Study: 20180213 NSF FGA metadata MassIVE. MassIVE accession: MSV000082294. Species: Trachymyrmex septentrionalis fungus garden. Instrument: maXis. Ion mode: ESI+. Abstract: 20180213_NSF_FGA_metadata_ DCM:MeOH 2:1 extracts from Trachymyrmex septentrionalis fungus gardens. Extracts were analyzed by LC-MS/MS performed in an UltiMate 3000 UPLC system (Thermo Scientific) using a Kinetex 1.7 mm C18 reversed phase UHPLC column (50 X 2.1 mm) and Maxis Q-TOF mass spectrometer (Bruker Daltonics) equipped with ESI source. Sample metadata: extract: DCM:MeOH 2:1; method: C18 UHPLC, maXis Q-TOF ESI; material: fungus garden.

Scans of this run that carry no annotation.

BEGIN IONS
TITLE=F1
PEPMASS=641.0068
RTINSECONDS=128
355.2711 11
426.9071 6
473.7888 12
518.0023 7
519.0073 8
519.4164 9
538.1612 11
540.9774 6
556.9484 6
558.0217 7
562.0066 10
597.0139 6
602.0215 100
640.9987 26
END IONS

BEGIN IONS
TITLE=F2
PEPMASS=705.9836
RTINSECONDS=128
448.7751 9
461.1093 11
521.1769 10
582.0027 16
583.0291 12
602.0262 32
603.0242 20
622.0604 14
644.0124 100
645.0114 19
685.9930 10
687.0082 10
690.0142 9
697.9966 9
END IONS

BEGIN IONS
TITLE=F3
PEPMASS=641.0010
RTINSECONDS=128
327.9974 9
335.0157 8
350.9733 12
517.9700 9
518.0115 8
522.0365 10
544.0592 9
582.0250 17
602.0215 100
602.0930 15
603.0753 8
617.9706 10
638.0098 12
640.9995 33
END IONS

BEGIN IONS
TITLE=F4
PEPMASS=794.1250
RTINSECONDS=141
144.0793 100
145.0923 11
173.1033 36
174.1069 16
249.0031 12
288.8352 11
290.9887 19
475.9965 14
562.0116 10
570.1187 11
622.0474 12
711.9324 21
711.9687 21
713.9311 16
END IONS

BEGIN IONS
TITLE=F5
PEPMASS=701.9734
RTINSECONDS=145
246.8683 7
283.0398 6
399.1542 8
467.9555 9
494.2503 8
533.0374 8
582.0112 7
602.0271 15
639.9694 7
644.0110 100
645.0047 6
645.0307 8
651.9511 7
659.9639 6
END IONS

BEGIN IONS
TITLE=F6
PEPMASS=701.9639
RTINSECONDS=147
302.9152 9
392.9492 11
499.9967 10
556.0520 12
582.0385 12
601.9900 21
602.0270 21
602.5112 15
604.0316 9
621.9290 10
644.0101 100
645.0071 9
682.9570 10
685.9789 10
END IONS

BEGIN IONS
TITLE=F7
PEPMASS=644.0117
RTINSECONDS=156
143.9962 15
316.9696 15
348.9842 14
368.9605 13
392.8689 27
393.9658 19
455.9848 14
517.9960 16
542.1979 16
579.9504 21
602.0104 100
602.1480 17
603.0219 22
644.0081 77
END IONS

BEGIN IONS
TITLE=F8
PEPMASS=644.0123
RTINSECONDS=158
123.9976 8
359.1320 10
373.9629 7
433.9876 8
438.0010 7
455.9915 13
494.8198 7
540.0078 11
582.0058 18
602.0223 100
606.2840 7
639.9785 11
641.0126 14
644.0104 53
END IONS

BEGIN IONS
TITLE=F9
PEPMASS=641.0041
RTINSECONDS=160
309.9873 9
413.2787 5
429.0172 7
520.0131 5
538.0166 6
540.0070 9
562.0172 9
583.0205 6
586.2234 5
602.0244 100
602.1279 6
602.9843 5
603.0229 20
604.0515 7
END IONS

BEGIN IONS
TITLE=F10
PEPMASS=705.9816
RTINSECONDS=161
236.9894 6
455.9559 6
562.0287 9
582.0279 6
585.0502 7
592.7477 6
602.0283 47
603.0324 10
622.0068 10
622.1359 10
644.0085 100
645.0111 8
646.0521 7
657.9733 11
END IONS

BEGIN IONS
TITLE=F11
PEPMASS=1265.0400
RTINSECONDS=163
476.7783 9
502.1455 8
558.8647 5
572.6403 6
610.3279 7
644.0070 100
644.0697 7
644.5929 5
645.0120 23
645.0535 14
711.7050 9
811.1665 7
856.0403 7
860.8364 5
END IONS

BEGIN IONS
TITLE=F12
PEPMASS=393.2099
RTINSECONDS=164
102.9565 8
140.9167 8
158.0451 5
226.8967 5
238.0172 2
285.1655 5
304.1864 7
355.9552 7
373.9424 5
373.9805 2
393.2090 100
END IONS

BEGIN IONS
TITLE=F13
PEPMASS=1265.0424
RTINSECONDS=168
456.1760 7
564.8605 7
565.7344 8
588.7260 7
598.2451 9
642.9491 7
644.0142 100
645.0405 29
680.9568 8
785.8159 9
843.1295 7
910.3393 11
942.5338 6
1031.6674 8
END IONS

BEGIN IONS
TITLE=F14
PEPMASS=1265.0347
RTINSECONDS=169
316.9005 18
501.2448 10
615.0235 8
642.2933 8
644.0013 100
644.9964 7
645.0289 16
801.5121 7
813.8965 8
840.8135 8
879.8844 9
1127.1379 8
1154.4258 6
1182.5256 10
END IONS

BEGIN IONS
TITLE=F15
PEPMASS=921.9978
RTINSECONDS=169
229.0177 11
233.1274 21
256.9525 18
264.9761 11
409.2731 10
517.8395 10
547.9041 11
586.0331 10
602.0469 16
616.8624 22
692.2264 12
745.4672 12
890.3430 13
922.0112 100
END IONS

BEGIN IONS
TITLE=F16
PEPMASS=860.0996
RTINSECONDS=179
140.9837 8
194.8567 8
210.9040 7
217.9547 11
230.8873 10
239.0608 16
239.0874 100
241.0960 7
267.1050 8
436.7279 8
456.4394 9
477.0778 7
566.9979 9
661.2690 9
END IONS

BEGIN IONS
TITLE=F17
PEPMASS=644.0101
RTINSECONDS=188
216.0052 13
235.9612 13
270.8607 12
271.9698 13
309.9491 13
393.9749 14
455.9813 22
477.9913 13
522.0009 12
562.0097 14
582.0322 14
602.0217 100
619.9654 24
644.0114 81
END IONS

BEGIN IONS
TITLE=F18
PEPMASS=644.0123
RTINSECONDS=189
218.8519 7
225.9851 9
250.9280 7
355.0067 10
393.9755 7
412.8168 9
521.9786 9
562.0052 15
562.0394 8
582.0197 22
602.0268 76
603.0302 17
619.9592 12
644.0078 100
END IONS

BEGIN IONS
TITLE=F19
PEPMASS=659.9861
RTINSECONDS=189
206.0398 11
240.9816 10
302.9793 12
318.9935 19
358.9709 13
370.8496 10
405.1348 14
458.7556 11
568.9938 16
583.0247 12
602.0241 100
603.0295 19
640.9921 44
659.9919 15
END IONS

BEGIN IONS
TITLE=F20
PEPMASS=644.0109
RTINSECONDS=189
206.9048 9
332.9319 9
385.0140 8
393.9640 9
455.9840 10
477.9864 7
540.0060 14
557.0331 7
599.9837 8
600.0242 7
601.9744 8
602.0252 100
603.0276 8
644.0074 48
END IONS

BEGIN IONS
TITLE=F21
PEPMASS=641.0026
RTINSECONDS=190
162.9245 4
194.0170 5
228.0598 5
289.9854 5
305.1187 4
320.9913 4
329.0009 4
378.9673 4
518.0065 7
518.0625 4
602.0253 100
603.0277 9
619.9621 5
641.0097 8
END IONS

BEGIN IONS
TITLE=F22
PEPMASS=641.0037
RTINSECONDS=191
238.9374 6
316.9596 5
329.0111 7
455.9940 6
518.0116 5
563.0427 5
582.0344 9
599.9844 5
601.9281 6
602.0249 100
603.0278 12
604.0435 5
631.0092 5
641.0038 17
END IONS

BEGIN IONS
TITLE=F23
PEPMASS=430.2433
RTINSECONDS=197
95.0874 6
102.0899 11
110.9807 6
115.0374 12
123.1148 19
128.1112 8
159.0624 36
160.0708 7
190.8947 7
216.1211 100
217.1193 19
242.1366 17
253.0661 6
430.2415 24
END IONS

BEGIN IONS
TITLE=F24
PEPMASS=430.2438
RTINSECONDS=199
99.0443 13
102.0898 20
115.0353 10
123.1150 22
147.0278 10
156.0650 10
159.0607 16
160.0735 8
176.0861 11
205.0676 8
216.1228 100
242.1330 10
360.1878 10
371.2104 9
END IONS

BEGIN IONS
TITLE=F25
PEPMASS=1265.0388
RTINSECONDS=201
140.0652 6
226.9507 6
267.1177 7
506.8432 7
607.0016 7
622.0243 15
642.7847 7
644.0110 100
645.0270 13
880.6649 5
882.5872 7
1008.8708 7
1032.1073 8
1108.7411 8
END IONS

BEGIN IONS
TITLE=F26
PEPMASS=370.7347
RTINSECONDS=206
131.0671 24
133.0894 100
161.0186 40
173.9041 26
187.9489 24
194.1380 38
244.9503 28
267.9740 27
290.9793 50
300.9775 43
308.0024 39
320.9932 34
341.2267 24
359.2390 26
END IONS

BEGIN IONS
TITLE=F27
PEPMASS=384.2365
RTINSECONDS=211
156.1107 3
156.1365 40
157.1403 20
158.1444 4
178.1165 16
183.1484 79
183.2025 3
184.1530 19
203.1167 5
205.1301 100
295.1944 3
342.2281 3
367.2134 3
376.2254 3
END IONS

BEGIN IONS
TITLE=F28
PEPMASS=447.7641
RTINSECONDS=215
131.0588 60
133.0796 41
149.0260 43
166.0997 81
177.1130 99
178.1132 41
199.1725 61
218.1029 45
316.9615 41
375.1966 100
395.4607 46
403.2088 56
408.9630 43
445.1828 39
END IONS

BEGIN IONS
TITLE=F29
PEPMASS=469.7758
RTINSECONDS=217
101.9460 58
102.0650 44
115.0741 36
125.1167 44
133.0872 66
134.0881 100
138.0435 34
144.0844 33
210.1148 45
218.1013 51
295.8831 29
296.7643 28
331.1754 31
454.9070 32
END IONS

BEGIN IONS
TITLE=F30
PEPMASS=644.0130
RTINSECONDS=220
253.0191 14
280.9073 13
393.9721 12
395.9451 9
501.9920 10
558.0027 12
563.9633 9
582.0198 9
602.0258 100
603.0255 15
618.9651 9
639.9694 15
640.9955 21
644.0106 85
END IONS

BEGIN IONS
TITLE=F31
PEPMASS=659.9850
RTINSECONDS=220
224.0498 16
249.9644 20
309.0970 13
329.0026 19
359.2630 10
372.9038 12
389.0930 13
435.1153 11
467.1346 12
582.0301 22
602.0239 100
602.9917 13
603.0471 33
639.9853 11
END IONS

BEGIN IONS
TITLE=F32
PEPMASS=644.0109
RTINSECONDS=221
274.9301 13
288.9973 17
331.9505 14
393.9681 16
432.9803 13
518.0122 15
538.0142 14
541.0021 17
562.0049 16
582.0198 23
602.0210 100
603.0321 27
639.9459 19
644.0023 91
END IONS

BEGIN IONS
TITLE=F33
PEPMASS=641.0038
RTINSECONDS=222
205.0873 12
299.9839 12
393.9840 8
414.9741 10
454.9375 10
517.8335 9
538.0132 8
540.0037 11
540.0711 8
543.2091 7
593.3510 10
602.0264 100
603.0229 22
603.0660 15
END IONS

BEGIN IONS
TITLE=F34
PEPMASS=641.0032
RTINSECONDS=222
188.0036 6
319.0001 9
519.7658 7
540.0041 8
562.0117 7
582.0191 9
601.9385 7
602.0253 100
603.0021 12
603.0270 14
603.0624 9
604.0365 12
622.0322 7
640.9955 19
END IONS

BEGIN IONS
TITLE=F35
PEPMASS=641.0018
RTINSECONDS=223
222.8977 6
290.9178 8
310.9924 7
318.6666 5
328.9969 5
455.9776 5
539.9903 6
562.0269 9
596.7892 5
601.9473 5
602.0291 100
602.0959 11
603.0339 11
637.9691 5
END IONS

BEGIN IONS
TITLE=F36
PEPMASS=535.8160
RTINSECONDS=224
102.0663 16
124.0781 13
131.0680 12
133.0855 100
146.0981 19
148.0948 11
155.0998 11
177.1076 18
221.1369 14
222.9194 11
232.1291 12
283.1779 18
504.1856 20
513.2775 12
END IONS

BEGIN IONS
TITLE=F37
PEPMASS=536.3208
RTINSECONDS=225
117.0924 61
133.0822 97
136.0625 66
177.1120 53
219.1196 100
237.0224 82
272.1319 81
284.1441 84
330.1328 79
370.7913 66
424.0027 47
448.2016 46
497.2329 54
509.6945 48
END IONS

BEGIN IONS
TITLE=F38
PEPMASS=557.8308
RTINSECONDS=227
111.0792 14
115.0350 13
133.0356 16
133.0851 100
146.0897 13
147.0980 11
166.0917 13
177.1098 45
188.9597 10
221.1347 24
331.1618 12
353.2133 13
481.2694 9
535.7987 11
END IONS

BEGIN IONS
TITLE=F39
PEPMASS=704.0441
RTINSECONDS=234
176.8921 14
196.9153 13
288.9198 17
394.2036 11
425.1419 12
456.0006 13
560.8357 13
565.0945 11
602.0170 40
603.0538 19
640.9925 17
644.0072 100
645.0232 22
685.9830 12
END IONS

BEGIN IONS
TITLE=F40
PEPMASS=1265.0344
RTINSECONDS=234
259.1665 12
357.0567 8
558.6926 8
568.8715 8
582.7123 7
622.0466 9
644.0103 100
645.0166 11
724.3423 8
844.0833 7
850.8407 8
917.5208 12
980.8238 7
1040.7893 7
END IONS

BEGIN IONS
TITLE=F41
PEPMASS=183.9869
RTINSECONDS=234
108.0012 27
112.0514 5
120.0464 7
122.0044 47
123.0103 10
130.0414 13
132.9962 6
135.0155 6
163.8456 5
164.9635 6
165.9768 100
166.0141 6
166.9779 15
167.9712 13
END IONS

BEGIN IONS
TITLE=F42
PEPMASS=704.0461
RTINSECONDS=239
133.0871 27
191.1172 10
205.1369 15
254.9638 17
267.9748 12
373.9396 11
393.0618 11
478.0587 10
525.7472 10
602.0170 39
643.9346 15
643.9956 100
644.9972 13
685.9660 15
END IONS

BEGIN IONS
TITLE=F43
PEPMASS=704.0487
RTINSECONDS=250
100.9646 8
111.0747 11
219.9082 12
263.0589 9
315.9235 9
331.8185 7
460.6553 11
500.0582 10
531.3137 7
602.0335 15
606.1248 11
618.8825 11
644.0020 100
645.0110 14
END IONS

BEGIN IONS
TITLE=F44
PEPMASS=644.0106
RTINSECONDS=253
165.0087 15
181.0456 15
195.0566 15
212.9794 19
297.9941 13
419.0006 14
455.9983 14
518.0002 24
582.0127 16
583.0095 14
602.0286 61
603.0219 27
639.9680 14
644.0069 100
END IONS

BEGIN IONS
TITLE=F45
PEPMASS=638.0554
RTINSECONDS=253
133.0884 14
135.0974 11
177.1125 10
283.9582 10
285.9341 9
313.0180 10
342.8738 9
486.9572 11
521.9944 9
566.9519 11
582.0313 14
583.0210 9
602.0230 100
619.9869 10
END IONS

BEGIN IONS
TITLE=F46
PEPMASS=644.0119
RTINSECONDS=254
177.1110 19
234.8910 11
290.9189 11
336.1729 9
499.0207 10
517.9993 10
536.9191 12
540.0069 11
540.1556 10
575.9655 11
583.3517 10
602.0214 100
639.9879 13
644.0148 51
END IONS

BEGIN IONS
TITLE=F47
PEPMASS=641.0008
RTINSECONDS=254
430.2575 7
434.7892 8
440.2823 9
538.0668 8
540.0044 11
540.1327 9
543.0151 8
582.0052 17
601.9642 7
602.0294 100
603.0260 16
604.0294 11
622.0355 7
641.0062 15
END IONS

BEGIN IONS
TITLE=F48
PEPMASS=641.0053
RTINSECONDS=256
214.0355 10
251.9083 11
295.8612 10
373.9474 23
436.8714 11
470.9732 15
471.9068 10
513.8118 10
518.0274 14
539.9854 15
582.0030 10
602.0164 100
602.1036 10
603.9716 11
END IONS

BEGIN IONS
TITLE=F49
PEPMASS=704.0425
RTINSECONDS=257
133.0839 15
194.8817 14
283.0772 9
339.2244 9
386.9946 10
446.8191 9
525.2823 9
588.9173 10
602.0301 36
644.0231 100
645.0494 9
646.0276 10
647.0356 10
648.9560 10
END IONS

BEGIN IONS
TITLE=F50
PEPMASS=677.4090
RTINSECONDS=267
102.0630 20
133.0833 100
174.0749 19
175.0976 24
177.1093 48
188.1126 14
192.0405 25
200.0237 14
221.1330 13
235.7847 14
258.0702 15
283.1775 12
405.2570 17
517.0656 14
END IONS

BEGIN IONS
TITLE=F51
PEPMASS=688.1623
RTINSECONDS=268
101.0257 15
133.0863 100
140.0664 14
155.1006 17
157.0960 12
168.1056 16
177.1177 33
219.1211 14
222.1445 13
236.0541 18
540.0150 13
587.0313 15
602.0255 15
643.9542 14
END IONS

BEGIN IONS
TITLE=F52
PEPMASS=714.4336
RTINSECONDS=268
124.0794 20
133.0853 100
170.0269 19
175.0964 21
177.1090 99
210.1157 36
221.1302 23
270.8362 26
283.1691 24
430.9987 20
558.9402 19
611.0492 18
667.3602 20
710.2679 22
END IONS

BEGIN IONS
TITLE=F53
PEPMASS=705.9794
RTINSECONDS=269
133.0855 59
173.0467 7
177.1089 11
188.1066 7
221.1364 12
243.1456 9
259.0754 9
298.1681 9
431.0457 8
503.1877 7
643.8619 8
644.0023 100
644.9990 38
645.0443 10
END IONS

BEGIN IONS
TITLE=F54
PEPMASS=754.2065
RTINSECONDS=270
102.0682 19
133.0853 100
134.0909 15
159.1041 15
166.0937 13
168.1062 17
177.1154 52
199.1215 15
221.1428 28
422.1563 13
622.0366 19
644.0217 26
695.9808 19
729.9435 20
END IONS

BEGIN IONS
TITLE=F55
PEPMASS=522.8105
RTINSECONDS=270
102.0692 14
124.0829 12
133.0858 100
175.0868 15
177.1116 57
196.0868 14
221.1322 12
253.1437 13
292.8215 11
309.2014 15
335.1700 14
354.1714 14
393.2065 16
481.2569 11
END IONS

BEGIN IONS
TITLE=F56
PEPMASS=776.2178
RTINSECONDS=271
124.0597 19
133.0828 100
144.0836 21
164.1068 18
168.1037 35
177.1105 90
212.1317 18
221.1375 34
239.1429 21
265.1624 22
349.8858 20
353.2189 30
443.0012 18
617.3694 26
END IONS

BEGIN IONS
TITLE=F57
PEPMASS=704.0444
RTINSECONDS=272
186.9693 13
190.0538 14
277.1127 10
321.1261 10
360.0730 9
471.0495 11
501.1844 14
524.0319 8
540.0248 10
566.7014 10
576.8553 8
602.0291 12
624.8138 8
644.0076 100
END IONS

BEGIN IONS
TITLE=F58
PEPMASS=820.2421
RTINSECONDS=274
133.0843 100
146.0910 15
164.9286 13
177.1074 14
178.1162 17
221.1380 19
231.1547 13
249.1205 15
402.9124 13
534.9156 14
644.0408 14
710.0891 13
711.0383 13
713.9629 13
END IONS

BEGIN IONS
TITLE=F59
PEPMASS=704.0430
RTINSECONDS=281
102.0687 24
114.0602 6
133.0826 9
155.0996 6
168.1110 7
177.1137 11
221.1143 6
221.1395 8
471.8539 7
491.3680 6
571.0189 7
600.7480 7
644.0141 100
645.0073 18
END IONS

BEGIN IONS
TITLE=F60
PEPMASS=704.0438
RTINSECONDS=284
186.0889 10
259.1451 11
270.1191 14
289.0649 15
334.0346 9
414.9607 14
449.9595 11
470.7589 11
575.0157 12
581.2600 9
601.9561 13
622.0524 9
644.0076 100
645.0133 11
END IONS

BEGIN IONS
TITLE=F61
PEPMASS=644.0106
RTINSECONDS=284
100.9702 22
141.0019 21
178.1126 22
256.2151 17
340.9845 19
405.9174 25
517.9886 26
529.0999 18
562.0178 15
602.0165 90
603.0153 37
619.9547 17
620.0003 15
644.0037 100
END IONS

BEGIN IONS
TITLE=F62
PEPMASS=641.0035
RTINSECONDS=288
115.0755 11
201.1113 13
292.1729 11
298.0385 12
333.9410 14
339.0072 13
434.7126 12
517.0042 11
522.9951 11
524.9821 12
540.0041 11
602.0221 100
603.0218 16
603.0740 11
END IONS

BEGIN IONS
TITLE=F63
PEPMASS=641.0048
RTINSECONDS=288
116.9982 10
133.0772 12
156.9940 10
173.0983 12
314.0703 13
345.8548 12
402.2700 10
439.8752 10
521.1437 11
539.5259 10
602.0283 100
603.0068 12
631.5050 10
641.0012 24
END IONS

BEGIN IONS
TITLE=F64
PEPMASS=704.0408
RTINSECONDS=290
196.8507 11
229.0773 16
295.0099 11
315.0569 10
359.0304 11
391.9452 11
582.0657 11
602.0253 24
602.8639 11
604.0123 11
604.7255 11
623.0839 11
627.0975 12
644.0192 100
END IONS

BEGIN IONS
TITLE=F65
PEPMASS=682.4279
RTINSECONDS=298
144.9897 7
156.1216 9
196.8640 8
296.2651 7
356.0171 6
395.1716 7
409.1592 100
410.1657 51
410.2733 7
411.1848 9
506.1062 11
532.6330 7
555.8389 7
622.0134 8
END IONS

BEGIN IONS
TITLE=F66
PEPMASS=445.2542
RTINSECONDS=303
105.0317 18
106.0689 12
119.0809 13
156.0959 24
171.9484 14
188.1438 100
206.9264 12
218.0345 13
234.1875 23
289.0254 6
327.9177 11
360.2340 13
END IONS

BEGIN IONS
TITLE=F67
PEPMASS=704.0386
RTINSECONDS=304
241.0105 12
317.0831 11
444.8031 16
450.2032 13
472.7911 14
479.1236 10
541.2285 15
543.1678 10
553.0004 16
583.6352 10
602.0272 15
644.0054 100
645.0350 13
685.9716 12
END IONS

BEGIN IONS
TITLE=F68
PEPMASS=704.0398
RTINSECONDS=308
234.9483 12
472.6751 13
483.1134 12
498.9131 13
506.9122 21
555.1705 18
582.0203 22
588.7813 16
602.0083 12
628.2616 11
643.9694 11
644.0142 100
645.0159 17
664.0427 12
END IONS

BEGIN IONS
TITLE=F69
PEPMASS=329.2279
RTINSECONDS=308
111.9844 11
119.9239 7
132.9866 15
138.0488 8
154.0160 10
169.0114 14
198.8814 5
214.8639 13
267.8611 11
269.1728 11
294.2693 7
327.2217 9
329.2295 100
END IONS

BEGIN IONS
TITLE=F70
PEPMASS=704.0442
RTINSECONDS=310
136.9220 15
137.0032 17
250.9450 11
409.2238 11
442.7617 11
451.1912 12
469.3127 12
558.0311 17
602.0483 16
622.0413 14
644.0084 100
644.9846 11
645.0543 13
684.0029 11
END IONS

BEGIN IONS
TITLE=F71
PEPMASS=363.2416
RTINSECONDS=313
143.0729 10
144.0795 100
145.0734 11
193.1790 4
206.8896 4
215.1391 7
220.1669 7
225.9066 5
239.0817 7
259.0892 7
267.0647 6
308.9890 7
325.1260 4
328.0598 6
END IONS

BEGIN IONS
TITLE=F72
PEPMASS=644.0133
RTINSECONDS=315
176.0315 12
195.9256 11
248.9646 14
336.9368 13
361.0242 11
446.9270 16
473.9001 15
476.6762 16
490.7387 14
517.9989 23
601.9872 25
604.0254 12
641.3137 28
644.0138 100
END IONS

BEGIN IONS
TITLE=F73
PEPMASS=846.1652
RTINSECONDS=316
107.9651 10
122.0008 8
140.9760 6
214.1613 7
215.1482 7
225.1514 28
279.1745 8
304.8366 7
334.0229 8
622.0319 8
644.0112 100
645.0102 20
663.4943 7
692.0151 5
END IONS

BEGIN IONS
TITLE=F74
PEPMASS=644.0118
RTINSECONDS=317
163.1158 39
193.0931 22
293.0425 29
299.2593 30
331.9686 23
383.9770 22
433.1927 22
534.9958 25
543.0718 30
555.2088 22
602.0299 100
640.0188 38
640.9659 22
641.3068 24
END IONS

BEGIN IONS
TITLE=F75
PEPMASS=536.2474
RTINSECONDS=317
101.0202 18
116.0790 17
132.0934 17
214.1673 15
215.1600 11
260.9612 13
298.1011 15
356.1876 12
417.2083 11
475.8202 12
476.2207 56
477.2302 19
494.0153 11
536.2448 100
END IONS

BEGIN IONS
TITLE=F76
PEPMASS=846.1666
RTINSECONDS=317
174.8705 12
225.1581 14
256.9472 15
266.7893 11
272.1728 13
415.1753 13
542.9766 12
581.2411 11
622.0375 18
626.5717 11
644.0150 100
644.1344 23
652.9958 12
686.9796 12
END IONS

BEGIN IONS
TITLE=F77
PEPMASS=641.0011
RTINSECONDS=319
111.0613 22
145.0923 17
209.1147 21
339.9924 20
344.2921 13
382.9751 13
385.8345 14
439.9436 13
538.9241 14
598.9901 15
602.0273 100
602.0847 16
603.0322 17
640.9987 13
END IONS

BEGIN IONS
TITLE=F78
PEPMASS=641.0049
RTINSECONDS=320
212.1036 32
254.0200 33
334.1597 32
378.8656 30
407.1675 24
420.3877 43
476.0025 22
511.6969 23
547.0508 23
562.0336 31
579.3295 28
602.0159 100
603.0305 32
630.9820 33
END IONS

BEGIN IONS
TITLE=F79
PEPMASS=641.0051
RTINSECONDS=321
179.1049 14
225.1444 17
297.0824 18
360.1363 16
375.0738 19
409.1754 27
428.6663 16
446.2116 16
468.0082 13
535.0533 13
537.9265 13
602.0234 100
603.0134 15
641.0042 31
END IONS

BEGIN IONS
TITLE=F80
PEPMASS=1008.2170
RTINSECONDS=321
195.1760 6
267.9910 5
409.1942 4
419.8895 5
463.1621 7
522.3869 6
577.0665 7
622.0306 100
623.0403 13
624.0367 5
625.0326 12
644.0374 5
812.6535 7
932.9771 5
END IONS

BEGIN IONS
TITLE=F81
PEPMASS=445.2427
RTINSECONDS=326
111.0432 30
155.0698 85
156.0687 13
173.0809 100
174.0832 14
175.0868 9
211.1339 10
217.1079 30
220.0681 9
255.1618 11
329.8325 8
345.1548 17
371.2166 9
445.2376 12
END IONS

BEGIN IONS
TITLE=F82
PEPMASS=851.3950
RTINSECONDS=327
200.8984 15
347.0701 11
373.1555 11
393.9997 11
437.1965 100
438.1945 46
438.2491 15
467.2036 12
584.0696 13
658.8099 12
666.6208 11
713.9738 14
722.9628 11
763.8641 11
END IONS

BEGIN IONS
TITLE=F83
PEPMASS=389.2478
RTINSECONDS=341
99.9829 8
148.9917 5
149.0199 10
182.9627 8
188.0207 5
197.0073 9
213.1454 6
215.1287 8
245.1061 6
251.1283 5
287.0323 5
317.1660 9
319.9783 5
389.2493 100
END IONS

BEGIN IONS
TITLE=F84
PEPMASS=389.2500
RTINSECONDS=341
135.0759 6
149.0444 6
166.0753 7
188.1118 9
213.0374 7
216.1296 14
225.0342 6
229.1011 7
257.1641 6
270.9662 8
271.9296 6
272.9500 9
372.0244 6
389.2514 100
END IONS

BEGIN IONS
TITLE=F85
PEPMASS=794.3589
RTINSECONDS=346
292.2055 14
294.2097 14
352.2296 15
440.0170 11
601.9822 14
665.0367 16
665.7863 13
674.3328 12
697.0385 12
731.9425 16
734.3430 26
740.3187 12
755.8806 12
794.3604 100
END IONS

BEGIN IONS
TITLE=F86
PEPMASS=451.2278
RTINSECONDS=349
100.1111 6
107.0658 5
191.1445 4
203.1445 9
223.1391 4
258.7972 3
262.9310 4
278.1548 5
297.1845 8
353.2481 61
354.2508 10
405.1678 3
434.3107 3
451.2335 100
END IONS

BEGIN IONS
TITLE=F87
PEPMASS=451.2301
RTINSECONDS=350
106.0630 9
203.1409 11
225.0853 7
268.1157 14
271.9816 7
284.9669 7
297.1767 7
297.2042 7
311.2236 10
353.2470 100
354.2549 17
359.2502 7
370.1225 7
451.2323 36
END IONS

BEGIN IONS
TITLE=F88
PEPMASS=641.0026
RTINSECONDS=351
203.1049 12
221.1479 12
260.9390 11
283.0608 10
300.0655 15
327.1555 9
337.1815 11
338.1073 11
517.4088 11
518.0159 12
530.9623 9
602.0210 100
603.0232 23
639.3063 58
END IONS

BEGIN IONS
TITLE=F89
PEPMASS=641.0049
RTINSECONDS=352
96.0902 37
149.0993 26
162.9244 22
211.0444 22
282.1657 20
317.0078 27
336.0662 22
477.9921 17
481.2482 15
517.9927 19
580.9615 16
602.0294 100
639.3220 26
641.0017 23
END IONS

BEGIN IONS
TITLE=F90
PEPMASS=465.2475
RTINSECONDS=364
162.0961 7
195.1014 9
200.9533 12
219.0224 11
248.8661 9
251.1521 12
263.1294 8
276.0090 8
310.8254 7
328.1913 9
341.2358 9
367.2670 15
394.1926 11
465.2426 100
END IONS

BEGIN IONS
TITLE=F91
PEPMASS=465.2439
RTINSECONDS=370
107.0863 11
246.8695 8
281.1090 8
296.1564 8
300.0133 10
323.9962 6
342.2552 6
366.2718 7
370.1591 6
398.1251 7
401.1626 7
403.1687 6
405.2257 9
465.2459 100
END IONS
